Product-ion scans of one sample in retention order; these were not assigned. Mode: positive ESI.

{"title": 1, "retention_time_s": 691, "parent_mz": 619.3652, "mz_values": [175.135, 244.871, 252.302, 264.268, 290.936, 462.092, 573.358, 616.584, 617.556, 619.368], "intensity_values": [154, 197, 159, 286, 152, 190, 200, 273, 195, 999]}

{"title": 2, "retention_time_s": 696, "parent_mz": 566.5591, "mz_values": [137.947, 150.137, 236.239, 264.270, 282.277, 283.287, 284.303, 309.326, 310.316, 327.334], "intensity_values": [143, 143, 174, 350, 999, 248, 153, 143, 275, 163]}

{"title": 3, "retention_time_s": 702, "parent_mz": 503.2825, "mz_values": [223.117, 256.156, 294.254, 364.173, 378.053, 448.199, 457.278, 458.270, 501.474, 503.277], "intensity_values": [113, 122, 106, 120, 106, 117, 201, 232, 124, 999]}

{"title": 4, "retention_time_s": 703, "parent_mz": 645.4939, "mz_values": [107.092, 115.111, 212.006, 264.275, 340.652, 433.298, 474.319, 608.418, 608.520, 609.424], "intensity_values": [77, 81, 74, 57, 62, 60, 83, 999, 66, 170]}

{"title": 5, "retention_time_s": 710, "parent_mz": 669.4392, "mz_values": [118.095, 131.036, 226.949, 244.169, 353.319, 457.264, 646.425, 667.404, 667.513, 669.437], "intensity_values": [141, 159, 143, 141, 134, 130, 130, 226, 188, 999]}

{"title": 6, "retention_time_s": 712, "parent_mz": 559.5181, "mz_values": [193.099, 199.996, 265.275, 277.207, 333.169, 370.329, 515.319, 516.333, 557.570, 559.515], "intensity_values": [174, 148, 213, 136, 157, 127, 157, 138, 166, 999]}

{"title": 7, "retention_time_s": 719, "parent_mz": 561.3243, "mz_values": [87.042, 158.963, 184.889, 280.186, 282.279, 310.317, 516.327, 559.380, 559.514, 561.323], "intensity_values": [95, 105, 107, 120, 91, 101, 108, 471, 433, 999]}

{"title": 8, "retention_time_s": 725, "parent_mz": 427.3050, "mz_values": [180.978, 183.110, 197.002, 228.266, 232.129, 271.992, 343.162, 359.217, 425.493, 427.301], "intensity_values": [104, 109, 116, 113, 99, 136, 123, 141, 148, 999]}

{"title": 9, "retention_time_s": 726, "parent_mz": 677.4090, "mz_values": [312.158, 313.272, 341.305, 367.168, 447.455, 511.001, 585.537, 619.522, 675.434, 677.410], "intensity_values": [189, 134, 184, 147, 136, 134, 134, 136, 144, 999]}

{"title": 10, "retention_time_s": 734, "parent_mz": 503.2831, "mz_values": [58.010, 152.156, 318.136, 379.115, 399.235, 457.278, 463.389, 500.483, 501.328, 503.285], "intensity_values": [147, 152, 172, 156, 202, 383, 149, 158, 156, 999]}

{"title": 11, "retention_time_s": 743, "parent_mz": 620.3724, "mz_values": [163.002, 264.266, 352.820, 395.965, 438.196, 491.287, 573.365, 617.485, 618.615, 620.370], "intensity_values": [463, 728, 430, 430, 417, 437, 741, 430, 562, 999]}

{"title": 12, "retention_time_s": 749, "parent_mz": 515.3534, "mz_values": [172.864, 175.869, 253.876, 256.278, 274.288, 327.165, 364.780, 469.307, 512.504, 515.352], "intensity_values": [148, 139, 130, 159, 134, 125, 141, 116, 134, 999]}

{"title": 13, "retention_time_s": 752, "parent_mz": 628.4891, "mz_values": [98.922, 115.075, 177.021, 217.075, 384.930, 465.530, 560.501, 561.504, 562.508, 625.888], "intensity_values": [112, 133, 118, 118, 112, 112, 999, 665, 254, 112]}

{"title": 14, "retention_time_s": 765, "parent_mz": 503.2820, "mz_values": [80.949, 213.002, 230.979, 255.234, 264.271, 299.129, 438.214, 457.277, 501.501, 503.283], "intensity_values": [151, 126, 115, 115, 121, 130, 187, 234, 121, 999]}

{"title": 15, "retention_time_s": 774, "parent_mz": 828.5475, "mz_values": [124.089, 129.050, 129.127, 163.100, 164.118, 166.098, 167.103, 264.285, 686.433, 688.429], "intensity_values": [81, 84, 77, 147, 88, 999, 219, 88, 85, 124]}

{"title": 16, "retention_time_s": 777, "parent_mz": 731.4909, "mz_values": [87.045, 184.074, 607.384, 671.641, 685.431, 686.440, 687.442, 688.446, 689.456, 727.966], "intensity_values": [30, 84, 50, 36, 80, 862, 999, 239, 60, 41]}

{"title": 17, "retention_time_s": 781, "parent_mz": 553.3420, "mz_values": [189.125, 203.130, 216.929, 258.886, 271.268, 283.177, 283.842, 357.279, 550.629, 551.637], "intensity_values": [120, 142, 213, 140, 129, 129, 131, 140, 999, 375]}

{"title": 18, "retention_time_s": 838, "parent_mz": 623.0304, "mz_values": [291.934, 351.963, 391.976, 393.975, 455.984, 475.998, 477.995, 540.007, 558.017, 623.032], "intensity_values": [156, 244, 193, 208, 420, 204, 266, 681, 402, 999]}

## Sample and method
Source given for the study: Homo sapiens
Acquired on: maXis
Preparation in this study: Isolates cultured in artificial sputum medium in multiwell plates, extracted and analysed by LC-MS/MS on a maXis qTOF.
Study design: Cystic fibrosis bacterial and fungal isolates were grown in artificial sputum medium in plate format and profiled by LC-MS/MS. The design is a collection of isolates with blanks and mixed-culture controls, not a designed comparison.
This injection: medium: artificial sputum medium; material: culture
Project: CF Strains ASM Media
Accession: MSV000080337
